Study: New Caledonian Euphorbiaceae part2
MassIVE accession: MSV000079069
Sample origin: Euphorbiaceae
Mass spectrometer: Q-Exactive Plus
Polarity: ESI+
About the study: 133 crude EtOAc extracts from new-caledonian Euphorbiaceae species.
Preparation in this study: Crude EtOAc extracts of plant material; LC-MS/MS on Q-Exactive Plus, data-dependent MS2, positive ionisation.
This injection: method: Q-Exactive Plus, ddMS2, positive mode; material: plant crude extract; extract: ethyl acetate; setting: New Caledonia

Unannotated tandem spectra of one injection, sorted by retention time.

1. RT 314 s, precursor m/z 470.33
121.101;1000
95.086;556
147.117;529
133.101;492
109.102;438
107.086;388
119.086;375
187.148;368
175.148;367
161.133;365
159.117;359
93.070;353
173.133;341
81.070;334

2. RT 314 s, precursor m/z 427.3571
95.086;1000
81.070;752
137.133;643
109.102;587
107.086;491
135.117;469
123.117;439
121.101;410
149.133;393
147.117;389
161.133;380
133.101;374
119.086;308
69.070;267

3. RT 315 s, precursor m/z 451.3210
95.086;1000
107.086;958
133.101;931
121.101;922
109.101;882
119.086;863
147.117;834
187.148;789
173.132;758
159.117;755
161.132;677
215.179;652
145.101;629
201.164;613

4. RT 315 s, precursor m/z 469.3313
245.154;1000
187.148;960
205.159;893
133.101;862
121.101;849
95.086;821
119.086;725
107.086;687
147.117;648
109.102;607
161.133;606
201.164;572
175.148;560
451.322;538

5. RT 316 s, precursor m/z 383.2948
147.117;1000
135.117;422
161.132;375
93.070;312
107.086;312
105.070;299
133.101;287
121.101;283
119.086;272
149.133;266
145.101;256
95.086;236
109.102;218
81.070;218

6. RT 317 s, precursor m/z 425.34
95.086;1000
109.101;670
121.101;564
107.086;500
81.070;481
135.117;475
191.179;406
137.132;395
149.133;377
161.132;360
147.117;358
133.101;355
203.179;341
119.086;335

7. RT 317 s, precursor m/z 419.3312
419.331;1000
121.101;847
95.086;741
135.117;713
133.101;642
107.086;604
109.101;582
161.132;576
123.117;553
173.132;550
119.086;517
201.127;484
159.117;484
149.133;461

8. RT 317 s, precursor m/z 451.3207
119.086;1000
121.101;928
95.086;925
187.148;906
109.101;846
107.086;816
405.316;792
199.148;790
173.132;711
201.164;703
145.101;690
133.101;682
159.117;667
147.117;649

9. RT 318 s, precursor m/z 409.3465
95.086;1000
187.148;564
81.070;558
109.101;552
121.101;520
135.117;510
107.086;487
137.132;439
119.086;438
161.132;434
147.117;409
189.164;407
133.101;372
201.164;360

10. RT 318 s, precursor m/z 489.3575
215.143;1000
233.154;832
121.101;760
135.117;728
95.086;726
165.091;682
161.132;641
107.086;635
183.102;563
399.290;471
119.086;410
381.278;398
81.070;386
109.101;376

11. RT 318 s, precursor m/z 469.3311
95.086;1000
121.101;562
109.101;545
107.086;490
469.330;485
147.117;441
187.149;438
133.101;424
119.086;418
159.117;413
451.321;398
123.117;373
135.117;364
145.101;333

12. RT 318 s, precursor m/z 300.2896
300.289;1000
104.071;605
58.066;376
57.071;162
71.086;119
85.102;73
282.280;24
81.070;16
102.055;14

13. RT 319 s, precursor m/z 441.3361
95.086;1000
109.101;859
133.101;806
107.086;804
121.101;720
135.117;712
161.132;598
147.117;551
81.070;537
119.086;523
187.148;475
159.117;471
149.132;459
145.101;434

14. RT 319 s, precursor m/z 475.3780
123.117;1000
95.086;873
109.101;692
217.159;613
135.117;552
121.101;464
135.081;338
199.148;335
107.086;334
133.101;331
149.132;330
149.096;307
147.117;304
111.081;284

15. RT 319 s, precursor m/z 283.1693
227.107;1000
69.071;973
135.044;374
105.070;205
283.169;146
228.110;120
123.044;113
149.060;66
117.070;60
215.107;45
107.049;37
70.074;30
91.055;26

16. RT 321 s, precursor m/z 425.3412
95.086;1000
121.101;778
161.133;751
109.102;736
81.070;642
107.086;610
135.117;601
133.101;587
147.117;511
149.133;472
123.117;438
189.164;433
119.086;416
159.117;371

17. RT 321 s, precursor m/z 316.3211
316.321;1000
298.310;106
88.076;95
106.087;92
64.036;34
70.066;32
102.092;26
57.071;24
71.086;21
113.964;20
299.314;12
95.086;12
112.967;10
85.102;8

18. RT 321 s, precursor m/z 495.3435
477.287;1000
477.341;636
451.316;570
114.091;567
121.102;465
95.086;435
107.086;433
159.117;423
346.233;363
119.086;357
123.042;343
81.071;339
69.070;337
91.996;304

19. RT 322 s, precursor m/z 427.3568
177.164;1000
95.086;993
121.101;891
109.101;730
107.086;707
81.070;580
135.117;535
133.101;444
149.132;397
119.086;366
189.164;361
203.179;359
175.148;343
123.117;343

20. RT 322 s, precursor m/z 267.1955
119.086;1000
133.101;879
203.180;483
69.071;380
91.055;365
147.117;335
93.070;245
79.055;234
67.055;218
105.070;214
81.070;212
64.075;194
137.096;181
121.101;180

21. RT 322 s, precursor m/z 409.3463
95.086;1000
81.070;676
135.117;646
109.102;623
107.086;611
121.101;584
133.101;506
187.148;480
119.086;475
161.132;450
137.132;406
145.101;385
147.117;384
149.133;382

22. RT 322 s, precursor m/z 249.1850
119.086;1000
203.180;979
133.101;823
147.117;313
91.055;282
165.091;202
121.101;199
137.096;181
81.070;162
67.055;161
105.070;155
93.070;151
109.101;149
147.080;142

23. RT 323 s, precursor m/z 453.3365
95.086;1000
121.101;842
109.101;764
119.086;712
107.086;681
147.117;641
133.101;609
81.070;604
159.117;570
453.341;545
161.133;539
173.133;526
145.101;518
149.133;499

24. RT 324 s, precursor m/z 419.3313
419.331;1000
175.148;784
119.086;687
133.101;667
95.086;599
199.148;573
121.101;572
107.086;548
109.101;547
173.133;539
161.132;501
159.117;493
309.221;468
147.117;465

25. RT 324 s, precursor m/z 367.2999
147.117;1000
161.133;591
135.117;386
133.101;337
107.086;320
121.102;319
119.086;317
95.086;303
145.101;284
105.070;282
109.101;253
149.133;246
81.071;245
93.070;230

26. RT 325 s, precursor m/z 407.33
187.148;1000
95.086;822
109.101;665
121.101;629
147.117;616
201.164;605
161.133;598
133.101;589
107.086;581
119.086;579
135.117;576
159.117;572
173.133;569
81.070;541

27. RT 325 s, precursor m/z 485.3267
149.133;1000
467.316;508
191.143;469
189.164;458
175.148;404
421.311;361
95.086;357
119.086;355
121.101;341
133.101;306
107.086;280
173.133;279
187.148;270
485.326;262

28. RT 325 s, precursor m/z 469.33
121.101;1000
423.326;840
469.334;817
95.086;771
189.164;613
133.101;598
107.086;558
119.086;526
175.148;508
187.148;481
109.102;473
135.117;451
173.132;444
81.070;434

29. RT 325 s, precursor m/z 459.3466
187.148;1000
123.117;846
135.117;749
149.133;712
201.164;706
107.086;666
121.101;649
175.148;578
399.326;575
95.086;537
109.101;535
189.164;516
147.117;409
173.132;401

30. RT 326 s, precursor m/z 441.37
121.101;1000
133.101;588
173.132;497
95.086;474
159.117;444
135.117;389
93.070;376
107.086;370
109.101;366
147.117;352
81.070;347
187.148;342
175.148;330
161.133;324

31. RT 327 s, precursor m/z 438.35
95.086;1000
121.101;913
133.101;858
107.086;825
109.101;789
135.117;724
119.086;723
159.117;670
175.148;607
147.117;597
161.133;575
81.070;562
187.148;540
201.164;522

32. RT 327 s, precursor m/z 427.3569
95.086;1000
121.101;737
109.101;706
107.086;680
81.070;652
135.117;646
163.148;585
161.132;503
147.117;478
133.101;458
119.085;442
149.133;408
189.163;408
175.148;400

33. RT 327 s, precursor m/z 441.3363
95.086;1000
121.101;947
109.101;843
189.164;830
107.086;809
201.163;798
135.117;783
133.101;769
203.179;667
215.179;638
147.117;619
119.086;613
161.132;587
81.070;567

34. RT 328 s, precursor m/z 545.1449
459.108;1000
487.103;649
471.108;447
445.092;338
427.082;307
460.112;255
470.100;244
456.083;236
429.100;216
441.099;154
488.106;131
444.084;130
428.088;117
545.145;116

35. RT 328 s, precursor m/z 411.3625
177.164;1000
95.086;951
121.101;848
149.133;689
109.102;666
107.086;637
203.180;606
175.148;519
81.070;500
163.148;500
135.117;498
189.164;434
133.101;427
161.133;413

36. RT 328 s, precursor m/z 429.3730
95.086;1000
109.102;804
203.180;707
177.164;602
149.133;559
123.117;535
121.101;515
189.164;512
163.148;481
81.070;436
107.086;405
135.117;359
133.101;358
161.133;352

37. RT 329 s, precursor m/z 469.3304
451.320;1000
95.086;984
469.336;802
187.148;771
121.101;754
133.101;695
205.159;694
107.086;690
233.154;625
177.164;620
109.101;612
119.086;584
135.117;561
175.148;551

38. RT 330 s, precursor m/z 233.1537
177.091;1000
233.154;313
191.107;257
159.081;241
151.075;217
173.096;186
137.060;107
178.094;102
145.101;101
187.148;99
163.075;86
109.102;84
215.143;76
159.117;72

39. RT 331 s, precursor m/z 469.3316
95.086;1000
121.102;800
109.102;765
107.086;747
119.086;697
187.148;664
133.101;646
175.148;546
189.164;535
135.117;524
147.117;506
159.117;498
81.071;463
145.101;460

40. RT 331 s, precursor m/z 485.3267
95.086;1000
121.101;982
159.117;942
133.101;928
175.148;910
187.149;814
109.102;808
119.086;742
147.117;716
107.086;696
189.164;639
439.322;624
135.117;613
233.154;574

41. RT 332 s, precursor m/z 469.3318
133.101;1000
121.101;864
107.086;815
81.070;773
185.133;744
95.086;705
201.164;676
173.133;659
175.148;634
187.148;625
147.117;612
159.117;611
109.101;589
135.117;585

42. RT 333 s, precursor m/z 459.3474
459.348;1000
95.086;936
201.164;927
203.180;889
109.101;848
149.132;843
121.101;774
187.148;722
133.101;650
203.143;606
119.086;590
405.316;582
135.117;579
147.117;566

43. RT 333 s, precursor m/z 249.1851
249.185;1000
203.180;164
189.164;121
147.117;117
231.174;100
153.091;80
119.086;79
107.086;74
133.101;70
95.086;68
165.091;68
69.071;67
193.122;67
109.102;63

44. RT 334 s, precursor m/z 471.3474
149.133;1000
453.337;387
191.143;357
435.326;309
121.101;295
95.086;268
107.086;209
135.117;205
64.079;204
187.149;199
133.101;176
119.086;155
109.102;147
81.071;146

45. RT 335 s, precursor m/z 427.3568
95.086;1000
81.070;753
137.132;660
135.117;590
121.101;542
107.086;540
109.101;510
161.132;480
133.101;468
147.117;443
187.148;378
123.117;372
149.132;371
173.132;344

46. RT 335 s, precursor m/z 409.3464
95.086;1000
161.132;650
121.101;634
135.117;611
133.101;610
187.148;608
107.086;598
109.101;579
147.117;563
81.070;546
189.164;542
149.133;496
201.164;481
119.086;470

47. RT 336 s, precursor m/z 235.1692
235.169;1000
179.107;464
57.071;344
180.110;38
119.086;20
219.138;19
95.086;18
58.074;16
189.164;16
175.148;15
133.101;15
123.044;14
69.070;13
109.101;12

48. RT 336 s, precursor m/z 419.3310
107.086;1000
419.331;771
147.117;535
159.117;362
121.101;326
161.132;298
187.148;286
95.086;284
133.101;278
173.133;272
135.117;248
109.101;245
145.101;236
81.070;227

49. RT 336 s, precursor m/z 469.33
149.132;1000
95.086;853
451.322;714
121.101;691
135.117;537
133.101;513
119.086;488
147.117;462
81.070;460
187.148;451
109.101;422
159.117;401
107.086;394
189.164;381

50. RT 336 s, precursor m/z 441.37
95.086;1000
121.101;862
107.086;846
109.101;783
133.101;668
81.070;667
147.117;643
159.117;585
135.117;583
119.086;531
161.133;526
189.163;499
175.148;479
145.101;470

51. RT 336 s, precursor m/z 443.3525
95.086;1000
109.102;721
121.102;693
107.086;583
81.070;536
135.117;459
177.164;450
161.133;402
133.102;398
147.117;392
149.133;390
173.133;384
187.149;356
175.148;354

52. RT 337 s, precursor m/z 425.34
95.086;1000
121.102;689
109.102;670
107.086;579
189.164;509
133.101;506
81.071;451
135.117;426
147.117;425
203.180;396
119.086;363
161.133;331
149.133;321
159.117;295

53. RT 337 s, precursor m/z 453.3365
453.335;1000
95.086;162
109.101;131
121.101;123
107.086;120
149.132;95
135.117;95
187.148;91
133.101;90
159.117;90
119.086;88
147.117;86
173.132;86
201.164;79

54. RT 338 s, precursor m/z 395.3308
95.086;1000
135.117;965
147.117;897
121.101;753
191.179;725
161.132;720
107.086;657
109.101;595
81.070;586
187.148;577
159.117;574
149.132;567
119.086;526
133.101;516

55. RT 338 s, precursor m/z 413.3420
95.086;1000
135.117;921
161.133;896
121.101;808
147.117;770
109.102;716
107.086;695
133.101;647
163.148;569
119.086;564
187.148;530
149.133;514
159.117;491
173.133;457

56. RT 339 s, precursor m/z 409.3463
95.086;1000
107.086;957
121.101;843
161.132;838
133.101;725
189.164;724
109.101;695
135.117;695
81.070;682
187.148;670
201.164;649
175.148;647
147.117;627
119.086;596

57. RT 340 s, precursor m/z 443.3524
95.086;1000
121.101;691
109.101;638
107.086;568
81.070;555
135.117;542
137.132;476
133.102;403
177.164;387
161.133;385
147.117;370
123.117;361
119.086;333
149.132;327

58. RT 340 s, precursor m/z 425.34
95.086;1000
121.101;841
109.102;728
107.086;714
133.101;612
119.086;573
161.132;571
81.070;554
189.164;548
187.148;528
147.117;523
135.117;497
175.148;437
159.117;419

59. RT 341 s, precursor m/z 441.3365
95.086;1000
109.101;861
121.101;796
81.070;778
133.101;670
135.117;658
107.086;643
147.117;605
119.086;523
175.148;497
159.117;471
145.101;454
173.133;447
189.165;411

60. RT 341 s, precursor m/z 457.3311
95.086;1000
109.102;786
121.101;675
107.086;611
135.117;492
133.101;457
177.164;429
81.070;422
119.086;354
187.148;353
159.117;331
149.133;306
147.117;296
189.164;291

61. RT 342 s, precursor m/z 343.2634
81.071;1000
133.101;683
343.263;579
231.175;569
107.086;544
125.096;493
121.102;490
109.102;419
95.086;416
325.253;404
175.148;372
149.096;314
173.133;310
201.164;296

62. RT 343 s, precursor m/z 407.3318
187.148;1000
95.086;748
201.164;692
189.164;634
107.086;582
131.086;540
109.102;468
119.086;464
121.101;456
133.101;455
81.071;445
145.101;400
161.133;378
147.117;362

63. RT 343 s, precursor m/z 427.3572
95.086;1000
137.133;753
81.070;629
109.102;535
135.117;481
147.117;450
121.102;428
161.133;394
107.086;388
123.117;382
201.164;379
133.101;347
203.179;290
189.164;285

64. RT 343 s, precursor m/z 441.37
95.086;1000
109.102;640
81.070;562
121.101;529
107.086;513
135.117;427
123.117;415
119.086;395
133.101;395
137.133;357
161.132;333
147.117;329
149.133;312
159.117;287

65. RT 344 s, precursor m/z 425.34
95.086;1000
107.086;705
135.117;683
121.101;668
109.101;662
161.133;639
147.117;595
133.101;595
81.070;526
119.086;469
149.133;436
189.164;410
159.117;385
175.148;385

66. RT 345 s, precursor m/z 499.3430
215.143;1000
421.311;993
233.154;532
481.333;532
187.148;452
205.159;336
399.253;268
133.101;263
403.299;252
173.133;234
422.314;218
482.336;186
175.149;178
121.102;169

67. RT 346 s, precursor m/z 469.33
95.086;1000
121.101;982
119.086;976
133.101;876
107.086;870
175.149;787
135.117;768
109.101;743
469.334;718
187.148;707
147.117;694
145.101;648
451.321;639
81.071;632

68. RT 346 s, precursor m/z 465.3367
405.316;1000
199.148;481
161.133;284
107.086;279
133.101;267
175.148;251
109.102;247
253.195;247
121.101;246
201.164;245
119.086;215
187.148;209
95.086;209
147.117;208

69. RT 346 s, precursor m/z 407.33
187.148;1000
149.133;807
163.148;804
95.086;804
81.070;656
107.086;625
121.101;581
147.117;569
407.330;546
109.101;521
201.164;515
133.101;512
135.117;492
119.086;469

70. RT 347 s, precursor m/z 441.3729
95.086;1000
137.132;682
81.070;647
109.101;485
123.117;449
121.101;353
107.086;348
135.117;311
187.148;303
133.101;278
149.132;266
161.132;255
147.117;222
119.086;214

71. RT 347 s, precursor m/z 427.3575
95.086;1000
201.164;627
81.070;601
191.179;579
135.117;532
145.101;508
109.101;503
107.086;492
189.164;484
121.101;480
161.133;436
159.117;408
149.132;394
119.086;386

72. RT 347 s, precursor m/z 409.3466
95.086;1000
201.164;707
121.101;702
107.086;689
81.070;641
145.101;614
109.101;590
135.117;568
159.117;535
175.148;519
147.117;505
161.132;499
133.101;480
119.086;454

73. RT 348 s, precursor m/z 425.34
95.086;1000
121.102;737
109.102;693
135.117;648
107.086;569
133.102;543
81.071;522
161.133;462
147.117;427
123.117;413
189.164;396
149.133;379
137.133;369
175.149;358

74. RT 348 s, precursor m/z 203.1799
203.180;1000
147.117;957
105.070;609
133.102;603
95.086;552
109.102;467
119.086;397
161.133;351
81.071;279
107.086;251
121.102;214
175.149;196
69.071;127
123.117;113

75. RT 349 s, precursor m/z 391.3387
187.149;1000
201.165;900
95.087;884
391.339;771
107.087;708
109.102;652
149.024;636
121.102;622
135.118;552
189.165;546
119.087;542
133.102;538
145.102;515
81.071;508

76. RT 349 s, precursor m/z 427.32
95.087;1000
135.118;813
109.102;798
121.102;794
107.087;720
133.102;645
189.165;619
81.071;603
147.118;600
149.134;509
177.165;482
119.087;452
201.165;448
161.134;446

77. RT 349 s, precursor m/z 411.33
95.087;1000
147.118;957
121.102;934
107.087;917
133.102;901
119.087;758
109.102;749
135.118;628
159.118;600
105.071;578
145.102;576
173.134;558
81.071;556
161.134;542

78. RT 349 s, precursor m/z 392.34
187.149;1000
95.087;971
201.165;847
107.087;756
109.102;737
121.102;733
145.102;679
133.102;662
81.071;622
135.118;589
119.087;560
189.165;514
147.118;482
159.118;478

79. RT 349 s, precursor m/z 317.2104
317.211;1000
64.770;436
64.774;127
69.718;70
245.842;69
79.373;64
149.301;59
231.399;58
139.247;58
70.275;57
254.362;57
231.443;57
124.741;53

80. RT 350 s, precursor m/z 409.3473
121.102;1000
95.086;977
133.102;888
175.148;854
107.086;833
135.117;763
187.148;722
201.164;694
109.102;694
147.117;664
119.086;629
177.164;610
189.164;583
81.070;582

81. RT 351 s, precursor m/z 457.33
95.086;1000
109.102;726
133.101;638
107.086;589
121.102;582
203.143;548
135.117;513
149.133;431
161.133;405
81.071;373
187.149;363
123.117;361
201.164;350
159.117;346

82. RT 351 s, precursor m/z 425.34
95.086;1000
121.102;704
133.102;700
109.102;686
107.086;672
81.071;655
135.117;550
147.117;548
149.133;503
161.133;490
119.086;468
187.149;461
159.117;454
173.133;432

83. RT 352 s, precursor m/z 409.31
95.086;1000
107.086;945
121.102;797
187.149;732
133.102;730
109.102;709
161.133;698
201.164;640
147.117;632
119.086;631
159.117;613
175.149;598
135.117;577
189.165;535

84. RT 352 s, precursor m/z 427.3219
133.102;1000
161.133;712
95.086;651
121.102;639
147.117;565
201.165;521
149.133;509
109.102;508
107.086;500
187.149;442
175.149;423
135.117;413
119.086;384
159.117;375

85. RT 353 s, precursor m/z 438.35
95.086;1000
109.102;674
133.102;667
438.347;573
189.165;564
135.117;557
121.102;510
107.086;469
119.086;416
161.133;323
147.117;319
149.133;292
123.118;286
187.149;276

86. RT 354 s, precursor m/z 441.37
133.101;1000
109.102;930
95.086;895
121.102;719
107.086;716
147.117;695
161.133;654
135.117;646
81.070;557
159.117;545
119.086;500
189.164;489
145.101;483
175.148;479

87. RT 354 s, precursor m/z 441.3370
95.086;1000
109.102;898
121.102;892
133.102;720
107.086;715
135.117;706
161.133;609
147.117;551
81.071;546
149.133;540
119.086;485
123.117;423
163.148;422
189.164;413

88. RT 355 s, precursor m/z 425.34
95.086;1000
109.102;716
191.180;590
121.102;538
135.117;511
107.086;498
81.070;480
217.195;462
137.133;455
123.117;435
161.133;380
147.117;377
149.133;339
133.101;317

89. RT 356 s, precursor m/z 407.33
95.086;1000
187.148;906
121.102;644
107.086;636
109.102;623
81.071;574
135.117;531
119.086;524
133.101;481
149.133;480
145.101;470
201.164;467
147.117;465
159.117;454

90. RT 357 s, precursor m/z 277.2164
93.070;1000
81.070;942
67.055;828
81.034;778
107.086;774
95.050;750
69.071;749
79.055;667
277.217;551
95.086;455
105.070;401
133.102;393
151.112;360
165.128;355

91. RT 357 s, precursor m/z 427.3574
95.086;1000
121.101;618
109.102;617
107.086;531
149.133;528
135.117;518
189.164;496
81.070;488
177.164;464
123.117;436
203.180;409
163.148;406
133.101;346
175.148;344
